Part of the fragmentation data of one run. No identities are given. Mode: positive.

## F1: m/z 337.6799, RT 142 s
[
<141.107, 10>
<142.871, 18>
<143.118, 89>
<147.075, 15>
<171.116, 58>
<172.105, 12>
<217.092, 23>
<218.885, 25>
<227.093, 20>
<233.125, 25>
<234.132, 25>
<244.123, 100>
<245.129, 65>
<246.787, 18>
<289.723, 20>
<320.171, 8>
]

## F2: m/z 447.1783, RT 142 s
[
<101.073, 21>
<106.047, 19>
<155.091, 16>
<173.133, 20>
<180.999, 23>
<183.132, 18>
<201.114, 10>
<205.119, 19>
<283.171, 21>
<295.187, 18>
<337.199, 17>
<339.205, 11>
<339.241, 8>
<355.105, 14>
<371.912, 4>
<395.242, 25>
<427.083, 6>
<445.159, 24>
<447.180, 100>
]

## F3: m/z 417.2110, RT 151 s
[
<127.083, 36>
<155.082, 100>
<156.084, 19>
<217.118, 30>
<255.057, 50>
<259.168, 31>
<263.137, 21>
<266.119, 27>
<274.151, 23>
<288.930, 10>
<302.145, 93>
<303.148, 27>
<306.109, 21>
<313.197, 20>
<339.231, 20>
<342.272, 15>
<370.836, 20>
<390.876, 30>
<415.243, 11>
]

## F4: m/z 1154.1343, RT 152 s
[
<233.109, 7>
<295.162, 5>
<364.998, 6>
<443.265, 6>
<444.165, 3>
<507.124, 5>
<521.177, 4>
<637.218, 3>
<675.307, 6>
<762.156, 4>
<782.340, 7>
<864.082, 4>
<943.703, 10>
<943.982, 100>
<944.992, 27>
<945.059, 5>
<945.988, 7>
<992.687, 3>
<995.094, 5>
]

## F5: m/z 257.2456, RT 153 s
[
<154.989, 100>
<185.155, 61>
<186.160, 42>
<186.924, 49>
<198.053, 75>
<216.164, 46>
<255.120, 66>
]

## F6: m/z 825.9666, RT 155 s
[
<155.981, 6>
<230.906, 11>
<232.908, 6>
<243.954, 6>
<261.911, 10>
<272.887, 12>
<317.078, 12>
<319.945, 15>
<331.946, 9>
<335.905, 8>
<346.945, 9>
<352.084, 16>
<433.655, 9>
<451.901, 11>
<467.914, 8>
<469.945, 9>
<493.042, 7>
<510.228, 11>
<559.927, 8>
<581.946, 16>
<583.904, 8>
<584.887, 9>
<693.921, 9>
<694.885, 8>
<767.436, 9>
<822.014, 9>
<824.350, 11>
<825.972, 100>
]

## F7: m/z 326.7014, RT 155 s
[
<169.101, 14>
<185.167, 29>
<185.867, 6>
<197.132, 11>
<209.156, 16>
<213.111, 12>
<213.161, 51>
<227.100, 16>
<244.103, 16>
<244.129, 100>
<267.264, 23>
<285.222, 10>
<286.268, 16>
<294.177, 6>
<303.276, 14>
<311.208, 15>
]

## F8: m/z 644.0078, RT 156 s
[
<195.068, 15>
<207.118, 13>
<223.095, 23>
<226.118, 35>
<238.126, 18>
<242.078, 20>
<284.134, 10>
<315.054, 11>
<327.176, 18>
<330.929, 13>
<337.214, 12>
<358.783, 8>
<408.919, 20>
<425.179, 13>
<437.263, 15>
<472.237, 100>
<473.228, 8>
<473.288, 16>
<475.093, 14>
<525.268, 42>
<598.222, 10>
<606.276, 22>
<624.342, 24>
<641.331, 14>
<641.377, 10>
<642.257, 25>
<642.340, 100>
<644.006, 98>
]

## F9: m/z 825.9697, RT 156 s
[
<244.868, 14>
<245.883, 21>
<247.045, 9>
<254.923, 10>
<331.947, 10>
<336.880, 15>
<337.915, 19>
<347.973, 7>
<357.902, 9>
<430.014, 9>
<457.969, 10>
<458.990, 8>
<470.324, 10>
<471.920, 9>
<515.072, 13>
<525.961, 11>
<559.933, 9>
<561.922, 10>
<565.945, 9>
<608.195, 10>
<643.298, 7>
<675.999, 11>
<693.901, 8>
<693.965, 9>
<695.975, 10>
<822.006, 22>
<823.032, 8>
<825.959, 100>
]

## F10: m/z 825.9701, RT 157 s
[
<193.949, 11>
<247.890, 11>
<253.985, 12>
<263.906, 13>
<264.884, 14>
<266.882, 26>
<267.894, 19>
<282.978, 13>
<299.924, 12>
<314.195, 18>
<317.933, 14>
<327.972, 12>
<337.896, 13>
<339.883, 14>
<355.903, 15>
<357.909, 27>
<395.177, 13>
<423.828, 14>
<427.910, 14>
<469.030, 16>
<513.113, 12>
<581.929, 29>
<598.947, 14>
<600.058, 11>
<693.945, 21>
<695.960, 12>
<717.142, 13>
<825.969, 100>
]

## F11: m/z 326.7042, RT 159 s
[
<169.135, 15>
<185.168, 54>
<195.061, 27>
<197.128, 27>
<211.142, 22>
<213.153, 46>
<215.136, 22>
<227.101, 32>
<244.129, 100>
<244.964, 6>
<245.119, 27>
<246.133, 24>
<267.255, 18>
<284.272, 9>
<285.270, 53>
<286.128, 26>
<302.105, 12>
<303.129, 13>
<308.271, 22>
<310.221, 23>
]

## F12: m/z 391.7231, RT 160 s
[
<112.992, 19>
<141.103, 18>
<147.075, 43>
<155.119, 26>
<179.102, 12>
<181.079, 19>
<195.069, 17>
<200.140, 100>
<201.141, 28>
<215.134, 19>
<228.127, 29>
<229.145, 16>
<230.116, 19>
<242.092, 11>
<248.122, 25>
<249.116, 8>
<253.153, 22>
<271.938, 23>
<294.142, 9>
<308.214, 36>
<309.210, 16>
<329.016, 16>
<331.671, 19>
<338.217, 11>
<353.120, 10>
<381.199, 13>
<388.190, 12>
<388.229, 11>
]

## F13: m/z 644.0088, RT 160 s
[
<185.174, 26>
<275.127, 25>
<283.094, 22>
<312.156, 14>
<316.904, 18>
<337.188, 14>
<340.793, 22>
<390.914, 13>
<396.958, 10>
<402.134, 15>
<413.181, 16>
<413.225, 16>
<435.520, 27>
<439.194, 22>
<461.659, 12>
<481.214, 22>
<499.214, 17>
<509.202, 15>
<510.215, 11>
<589.154, 5>
<589.190, 15>
<623.467, 18>
<644.003, 100>
]

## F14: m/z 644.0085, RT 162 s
[
<224.916, 14>
<245.137, 14>
<256.142, 5>
<259.041, 17>
<261.135, 12>
<264.113, 10>
<293.107, 5>
<315.178, 10>
<326.149, 14>
<337.197, 13>
<349.159, 18>
<385.256, 10>
<400.159, 12>
<416.194, 17>
<427.153, 8>
<457.189, 6>
<494.846, 26>
<528.166, 12>
<553.245, 9>
<641.300, 9>
<642.268, 5>
<642.315, 5>
<642.360, 7>
<644.006, 100>
]

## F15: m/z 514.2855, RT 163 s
[
<167.079, 18>
<169.134, 11>
<214.055, 5>
<226.123, 11>
<229.151, 100>
<260.080, 10>
<298.137, 9>
<300.148, 17>
<329.183, 12>
<361.142, 14>
<391.199, 10>
<426.234, 11>
<462.257, 10>
<499.255, 9>
<512.241, 10>
<514.285, 9>
]

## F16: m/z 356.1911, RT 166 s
[
<140.067, 11>
<164.108, 9>
<171.002, 9>
<199.076, 8>
<236.137, 6>
<264.209, 10>
<271.137, 44>
<272.142, 18>
<293.118, 10>
<298.177, 11>
<312.168, 8>
<331.122, 7>
<356.195, 100>
]

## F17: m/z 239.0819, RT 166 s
[
<83.084, 16>
<123.117, 18>
<197.064, 19>
<239.084, 100>
]

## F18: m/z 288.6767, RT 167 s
[
<86.093, 9>
<108.060, 4>
<110.069, 32>
<111.074, 3>
<116.069, 100>
<117.066, 7>
<138.065, 8>
<153.099, 4>
<178.133, 23>
<183.148, 8>
<184.142, 5>
<211.137, 6>
<223.157, 31>
<230.162, 3>
<249.168, 3>
<251.107, 3>
<251.147, 50>
<252.148, 8>
<259.191, 4>
<262.128, 4>
<287.131, 5>
<287.158, 8>
]

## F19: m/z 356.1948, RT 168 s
[
<213.121, 12>
<214.122, 10>
<270.142, 10>
<271.139, 20>
<272.147, 10>
<298.172, 8>
<331.225, 10>
<354.168, 10>
<356.195, 100>
]

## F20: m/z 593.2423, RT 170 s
[
<170.132, 6>
<183.075, 3>
<198.078, 5>
<198.120, 7>
<285.111, 9>
<296.163, 7>
<306.062, 2>
<315.144, 4>
<316.154, 2>
<329.207, 7>
<341.207, 8>
<347.756, 7>
<350.150, 4>
<352.147, 7>
<355.231, 5>
<361.146, 5>
<399.066, 4>
<417.166, 3>
<482.241, 6>
<501.234, 4>
<505.275, 3>
<534.275, 6>
<548.963, 6>
<565.313, 3>
<574.771, 6>
<591.228, 2>
<591.335, 5>
<593.240, 100>
]

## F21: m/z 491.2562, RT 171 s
[
<121.082, 7>
<172.109, 6>
<183.108, 9>
<226.116, 8>
<245.125, 100>
<246.131, 19>
<247.134, 13>
<267.132, 4>
<326.176, 6>
<337.205, 7>
<344.134, 5>
<449.987, 5>
<455.179, 7>
<479.988, 8>
<488.145, 6>
]

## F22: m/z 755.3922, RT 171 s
[
<167.079, 17>
<169.139, 13>
<184.097, 11>
<194.990, 9>
<212.102, 15>
<229.152, 56>
<230.156, 9>
<237.089, 13>
<239.136, 7>
<254.118, 7>
<284.107, 11>
<285.111, 9>
<309.148, 10>
<318.163, 7>
<352.188, 7>
<380.131, 8>
<386.659, 9>
<389.151, 8>
<393.243, 13>
<423.223, 12>
<440.237, 41>
<441.235, 12>
<448.271, 7>
<511.056, 8>
<532.697, 10>
<692.365, 8>
<753.340, 7>
<755.402, 100>
]

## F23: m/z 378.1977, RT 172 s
[
<87.097, 19>
<105.069, 19>
<125.069, 16>
<132.105, 21>
<175.076, 20>
<178.047, 20>
<184.100, 25>
<187.058, 17>
<193.137, 15>
<195.074, 31>
<198.126, 13>
<203.062, 16>
<205.098, 15>
<211.145, 15>
<212.106, 100>
<227.145, 19>
<229.150, 27>
<236.130, 18>
<238.149, 14>
<309.145, 38>
<310.133, 22>
<310.154, 23>
<316.156, 19>
<326.162, 14>
<332.214, 18>
<339.221, 16>
<351.205, 14>
<376.238, 15>
]

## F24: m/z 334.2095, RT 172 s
[
<98.059, 7>
<124.075, 22>
<141.104, 16>
<164.109, 100>
<165.110, 13>
<184.099, 17>
<189.103, 16>
<201.104, 12>
<209.124, 61>
<211.108, 5>
<212.101, 17>
<213.107, 12>
<229.104, 19>
<229.147, 21>
<249.109, 8>
<249.159, 25>
<294.799, 15>
<297.267, 15>
<309.154, 8>
]

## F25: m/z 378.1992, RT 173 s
[
<86.098, 41>
<104.050, 16>
<116.070, 23>
<118.090, 17>
<132.103, 26>
<158.955, 14>
<167.073, 31>
<175.065, 18>
<176.075, 24>
<183.145, 15>
<201.133, 20>
<203.054, 14>
<212.100, 94>
<215.131, 24>
<228.986, 13>
<229.154, 100>
<244.119, 15>
<258.840, 20>
<280.171, 19>
<288.158, 23>
<317.107, 16>
<323.145, 28>
<335.020, 16>
<337.199, 23>
<341.232, 19>
<343.190, 15>
<355.198, 18>
<376.214, 13>
]

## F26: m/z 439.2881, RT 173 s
[
<166.053, 30>
<183.154, 67>
<185.162, 30>
<186.112, 31>
<195.092, 54>
<229.151, 96>
<297.160, 41>
<326.212, 100>
<327.188, 28>
<327.216, 36>
<340.219, 47>
<342.213, 33>
<374.166, 32>
<391.150, 32>
<419.196, 33>
]

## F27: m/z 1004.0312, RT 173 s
[
<285.101, 10>
<289.082, 8>
<357.848, 8>
<403.161, 4>
<440.201, 5>
<499.946, 12>
<521.165, 9>
<571.237, 6>
<686.133, 4>
<690.391, 7>
<695.043, 4>
<696.142, 6>
<734.712, 9>
<757.227, 3>
<779.257, 6>
<803.364, 6>
<807.347, 8>
<899.144, 5>
<943.995, 100>
<945.015, 10>
<946.001, 15>
<947.010, 8>
]

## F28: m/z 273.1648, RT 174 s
[
<110.073, 20>
<197.103, 11>
<200.966, 13>
<211.143, 13>
<239.123, 4>
<254.173, 16>
<273.163, 100>
]

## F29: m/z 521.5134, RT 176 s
[
<91.054, 41>
<116.068, 24>
<169.137, 46>
<217.134, 73>
<228.125, 34>
<240.136, 9>
<245.131, 100>
<245.928, 35>
<261.117, 46>
<263.137, 41>
<288.913, 28>
<311.058, 41>
<312.197, 25>
<312.970, 31>
<315.126, 52>
<321.927, 21>
<326.102, 20>
<326.770, 31>
<339.942, 40>
<397.161, 30>
<408.210, 42>
<441.978, 39>
<453.940, 47>
<502.194, 31>
]

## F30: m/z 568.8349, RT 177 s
[
<169.135, 4>
<213.086, 4>
<226.118, 11>
<228.169, 4>
<230.111, 100>
<231.116, 7>
<243.124, 3>
<329.176, 3>
<339.206, 4>
<468.242, 4>
<469.245, 3>
]

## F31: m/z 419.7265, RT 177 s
[
<120.082, 8>
<126.053, 7>
<155.085, 11>
<159.061, 9>
<167.110, 11>
<211.126, 9>
<213.086, 8>
<213.789, 4>
<217.128, 7>
<230.113, 100>
<246.124, 9>
<252.131, 7>
<272.157, 5>
<274.154, 8>
<300.164, 7>
<337.227, 12>
<342.181, 6>
<357.199, 6>
<358.168, 11>
<365.217, 25>
<366.218, 9>
<376.153, 11>
<377.111, 6>
<399.200, 11>
<400.206, 4>
<418.165, 9>
]

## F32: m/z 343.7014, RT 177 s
[
<86.097, 20>
<139.098, 13>
<155.093, 18>
<169.111, 19>
<183.145, 23>
<184.937, 8>
<214.129, 57>
<215.121, 44>
<229.153, 100>
<230.157, 25>
<249.120, 15>
<259.146, 19>
<294.154, 17>
<299.132, 11>
<311.173, 22>
<312.185, 11>
<320.140, 10>
<321.054, 9>
<327.018, 15>
<340.082, 20>
]

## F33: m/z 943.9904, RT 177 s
[
<85.083, 11>
<167.118, 7>
<233.138, 5>
<246.132, 8>
<293.064, 8>
<321.098, 5>
<403.234, 8>
<424.475, 6>
<436.007, 8>
<438.079, 5>
<472.228, 9>
<531.238, 6>
<535.183, 8>
<535.321, 6>
<538.743, 6>
<598.022, 6>
<691.381, 6>
<705.890, 6>
<712.350, 9>
<719.264, 9>
<731.822, 14>
<753.334, 9>
<829.208, 6>
<833.835, 6>
<902.043, 5>
<914.317, 5>
<922.987, 6>
<943.992, 100>
]

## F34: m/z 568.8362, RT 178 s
[
<213.085, 4>
<226.117, 6>
<230.112, 100>
<231.113, 11>
<329.181, 4>
<339.200, 4>
<468.242, 5>
<568.838, 5>
]

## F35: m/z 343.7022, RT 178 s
[
<95.060, 4>
<122.063, 4>
<130.102, 6>
<132.097, 5>
<140.068, 4>
<142.100, 6>
<155.102, 4>
<157.107, 7>
<162.090, 5>
<169.112, 7>
<170.107, 4>
<187.081, 4>
<197.104, 6>
<199.167, 6>
<214.125, 36>
<215.133, 7>
<219.119, 4>
<229.153, 100>
<230.156, 16>
<249.131, 4>
<253.080, 5>
<278.153, 4>
<286.138, 5>
<293.173, 5>
<294.153, 4>
<311.179, 12>
<312.185, 11>
<340.889, 4>
]

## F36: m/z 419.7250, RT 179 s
[
<133.059, 4>
<155.089, 5>
<173.127, 5>
<183.151, 4>
<213.093, 8>
<217.134, 9>
<230.113, 100>
<231.116, 12>
<232.123, 4>
<245.129, 15>
<246.135, 4>
<305.175, 3>
<321.192, 4>
<337.222, 7>
<365.216, 25>
]

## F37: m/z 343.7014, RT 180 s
[
<112.086, 11>
<114.101, 8>
<150.057, 3>
<183.149, 9>
<195.074, 6>
<214.131, 38>
<217.154, 12>
<221.132, 5>
<229.112, 6>
<229.152, 100>
<230.160, 29>
<245.107, 6>
<266.155, 5>
<283.180, 5>
<294.127, 5>
<298.979, 6>
<311.183, 6>
<315.213, 8>
<322.186, 5>
]

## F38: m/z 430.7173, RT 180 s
[
<123.120, 32>
<159.060, 17>
<176.090, 22>
<187.085, 22>
<203.090, 16>
<209.083, 21>
<215.123, 23>
<216.086, 18>
<216.117, 31>
<217.131, 80>
<238.015, 19>
<245.124, 100>
<252.107, 33>
<265.128, 14>
<287.100, 15>
<288.130, 19>
<299.213, 11>
<340.206, 16>
<348.188, 23>
<359.199, 26>
<360.195, 17>
<361.204, 28>
<387.896, 28>
<401.216, 14>
<407.284, 22>
<417.961, 27>
<427.707, 20>
<429.154, 15>
]

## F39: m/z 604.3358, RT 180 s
[
<147.074, 24>
<173.127, 14>
<200.113, 6>
<201.115, 6>
<213.144, 5>
<226.116, 26>
<230.115, 5>
<243.078, 6>
<243.107, 5>
<248.119, 43>
<294.184, 8>
<295.145, 6>
<308.187, 9>
<335.109, 5>
<340.162, 40>
<357.186, 5>
<425.243, 8>
<453.239, 10>
<458.268, 7>
<459.271, 7>
<494.302, 4>
<511.347, 5>
<540.265, 7>
<555.256, 6>
<555.309, 100>
<556.268, 5>
<556.316, 52>
<557.328, 9>
]

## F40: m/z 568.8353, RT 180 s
[
<113.072, 6>
<141.103, 9>
<181.051, 12>
<185.085, 6>
<199.111, 8>
<200.134, 13>
<213.087, 16>
<213.159, 7>
<226.121, 10>
<228.170, 16>
<230.086, 7>
<230.112, 100>
<231.092, 8>
<231.113, 17>
<244.096, 9>
<249.093, 8>
<303.137, 9>
<311.209, 8>
<314.147, 8>
<329.183, 9>
<339.200, 6>
<371.183, 9>
<393.089, 9>
<434.285, 7>
<450.238, 8>
<469.225, 7>
<533.275, 7>
<567.212, 7>
]

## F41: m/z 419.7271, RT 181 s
[
<147.089, 11>
<173.127, 23>
<212.109, 10>
<213.084, 16>
<217.139, 28>
<218.132, 13>
<230.111, 100>
<252.035, 7>
<256.118, 8>
<301.036, 8>
<311.058, 7>
<313.201, 7>
<319.106, 8>
<333.185, 8>
<335.178, 6>
<337.208, 7>
<342.175, 7>
<350.093, 11>
<365.214, 15>
<366.218, 15>
<381.247, 14>
<389.281, 9>
<399.208, 20>
<417.169, 7>
]

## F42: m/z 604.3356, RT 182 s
[
<147.075, 18>
<167.122, 8>
<173.127, 26>
<183.152, 8>
<201.126, 16>
<226.120, 11>
<230.113, 6>
<231.095, 10>
<248.120, 36>
<268.157, 7>
<301.139, 6>
<340.161, 27>
<343.199, 9>
<357.178, 6>
<361.221, 7>
<384.173, 6>
<409.240, 8>
<435.226, 6>
<453.243, 14>
<454.253, 9>
<478.237, 9>
<495.260, 9>
<520.298, 7>
<523.245, 7>
<540.264, 9>
<555.315, 100>
<556.317, 47>
<557.331, 7>
]

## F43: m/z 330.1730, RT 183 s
[
<102.056, 51>
<118.079, 68>
<118.105, 5>
<120.073, 22>
<141.098, 16>
<169.093, 64>
<170.098, 15>
<171.094, 26>
<181.099, 27>
<183.111, 41>
<184.115, 19>
<199.104, 12>
<217.132, 29>
<218.137, 38>
<227.100, 11>
<228.100, 8>
<229.111, 17>
<231.131, 18>
<245.128, 100>
<247.106, 12>
<266.109, 21>
<270.157, 18>
<271.086, 14>
<295.151, 15>
<298.153, 52>
<316.163, 54>
<317.181, 16>
<326.176, 15>
]

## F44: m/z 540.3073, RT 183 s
[
<101.076, 4>
<183.109, 4>
<183.147, 5>
<195.109, 5>
<200.135, 24>
<201.139, 4>
<211.138, 5>
<215.137, 100>
<216.138, 8>
<217.144, 9>
<228.088, 5>
<228.133, 30>
<242.103, 4>
<266.141, 3>
<282.151, 4>
<296.076, 4>
<308.194, 4>
<312.199, 4>
<316.182, 14>
<346.700, 5>
<382.250, 4>
<391.229, 6>
<394.173, 3>
<409.251, 5>
<422.247, 4>
<426.270, 4>
<442.479, 4>
<498.495, 4>
]

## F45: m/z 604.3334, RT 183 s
[
<99.064, 7>
<147.074, 16>
<168.121, 7>
<170.044, 8>
<173.115, 9>
<201.118, 9>
<213.091, 7>
<215.132, 10>
<221.129, 7>
<226.106, 14>
<227.082, 9>
<231.095, 19>
<239.146, 7>
<248.123, 12>
<250.117, 9>
<326.177, 8>
<339.211, 9>
<340.155, 26>
<341.158, 11>
<425.246, 17>
<435.239, 10>
<453.235, 11>
<454.253, 11>
<522.275, 11>
<526.832, 8>
<537.294, 10>
<555.309, 100>
<556.318, 34>
]

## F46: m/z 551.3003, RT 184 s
[
<155.112, 53>
<200.138, 100>
<205.132, 45>
<215.140, 57>
<216.139, 41>
<222.125, 61>
<223.117, 42>
<228.133, 95>
<229.157, 78>
<230.162, 36>
<242.110, 41>
<246.943, 45>
<250.121, 57>
<296.203, 41>
<312.170, 40>
<326.206, 68>
<330.967, 39>
<359.017, 48>
<371.954, 47>
<424.473, 65>
<437.746, 67>
<438.249, 41>
<469.155, 58>
<529.294, 65>
<531.287, 45>
<535.287, 36>
<548.514, 42>
<551.305, 37>
]

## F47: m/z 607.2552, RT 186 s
[
<116.087, 10>
<173.129, 9>
<183.150, 16>
<248.119, 29>
<256.164, 9>
<267.097, 9>
<273.159, 11>
<322.073, 10>
<329.219, 8>
<334.099, 9>
<338.173, 9>
<339.219, 12>
<340.167, 9>
<341.169, 15>
<410.242, 10>
<426.254, 8>
<431.176, 8>
<453.238, 21>
<454.179, 11>
<458.212, 16>
<458.270, 18>
<459.252, 9>
<488.197, 11>
<555.312, 100>
<556.304, 20>
<565.336, 9>
<591.342, 10>
<607.254, 89>
]

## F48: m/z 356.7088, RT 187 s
[
<155.120, 19>
<180.074, 18>
<182.133, 9>
<183.151, 22>
<184.130, 7>
<193.090, 17>
<197.097, 12>
<201.121, 23>
<202.106, 33>
<216.122, 27>
<229.152, 100>
<230.162, 12>
<240.099, 13>
<240.143, 48>
<252.105, 8>
<282.209, 17>
<291.114, 10>
<310.193, 18>
<320.153, 17>
<328.161, 17>
]

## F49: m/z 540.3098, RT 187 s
[
<166.026, 16>
<167.082, 15>
<169.128, 16>
<183.115, 14>
<184.116, 22>
<194.071, 20>
<195.102, 12>
<198.073, 14>
<200.138, 39>
<204.073, 14>
<215.141, 100>
<216.145, 12>
<217.148, 15>
<228.129, 33>
<253.912, 16>
<268.200, 21>
<312.157, 12>
<316.191, 22>
<321.941, 12>
<375.237, 13>
<376.875, 15>
<425.269, 13>
<427.253, 26>
<437.201, 14>
<444.688, 17>
<497.266, 12>
<509.297, 14>
<537.302, 16>
]

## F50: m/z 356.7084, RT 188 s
[
<120.082, 7>
<159.067, 10>
<160.070, 11>
<180.069, 11>
<200.086, 15>
<212.155, 7>
<223.118, 11>
<228.781, 9>
<229.151, 100>
<230.153, 35>
<240.137, 9>
<241.151, 10>
<254.032, 5>
<271.132, 5>
<297.166, 10>
<300.177, 12>
<309.199, 7>
<313.203, 8>
<335.151, 8>
<337.196, 14>
<355.098, 8>
]

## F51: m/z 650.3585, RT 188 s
[
<98.058, 12>
<133.058, 22>
<172.079, 11>
<181.092, 19>
<186.093, 12>
<195.114, 12>
<213.078, 13>
<215.131, 13>
<217.090, 15>
<230.113, 100>
<235.115, 16>
<266.120, 11>
<297.158, 19>
<314.138, 13>
<323.164, 35>
<328.119, 19>
<331.167, 23>
<341.150, 12>
<345.127, 11>
<373.228, 12>
<391.236, 11>
<408.827, 12>
<422.250, 13>
<428.212, 48>
<429.219, 16>
<468.230, 13>
<470.208, 14>
<646.162, 12>
]

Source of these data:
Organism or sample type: Staphylococcus aureus
MS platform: maXis
Material: bacterial isolate extract
Clinical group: atopic dermatitis
Extract: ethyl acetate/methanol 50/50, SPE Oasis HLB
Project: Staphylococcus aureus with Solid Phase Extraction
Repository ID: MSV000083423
